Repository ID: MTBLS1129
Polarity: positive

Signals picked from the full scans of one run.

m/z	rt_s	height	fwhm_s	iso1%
136.058	24	1.4e4	2	-
346.036	24	1.3e4	3	-
324.057	24	1.1e4	2	-
363.184	24	9.9e3	2	-
135.028	24	9.7e3	2	-
386.235	24	7.0e3	2	-
304.158	24	6.6e3	2	-
689.211	24	6.3e3	2	-
311.965	24	5.6e3	4	-
290.098	24	5.4e3	2	-
461.271	24	5.0e3	1	-
174.037	24	4.9e3	2	-
371.112	24	4.8e3	2	-
405.207	24	1.8e4	2	-
347.218	24	1.3e4	2	-
192.157	24	1.1e4	2	-
275.933	24	7.2e3	2	-
194.045	24	5.5e3	2	-
223.962	24	5.1e3	2	-
172.131	24	4.8e3	2	-
173.089	24	4.3e3	2	-
204.380	24	3.3e4	2	-
193.928	24	9.3e3	9	-
207.982	24	4.6e3	2	-
161.978	25	1.1e4	8	-
204.994	25	8.9e3	8	-
316.993	25	6.6e3	8	-
254.007	25	5.5e3	2	-
147.110	25	4.5e3	6	-
265.020	25	1.0e4	7	-
136.929	26	3.0e4	9	-
270.952	26	7.9e3	6	-
179.988	26	5.0e3	10	-
229.152	26	7.0e3	4	-
203.148	26	1.6e4	5	-
169.034	26	8.4e3	5	-
307.085	26	4.5e3	5	32
218.980	27	1.3e4	7	-
218.148	27	5.4e3	7	-
292.195	27	4.5e3	3	16
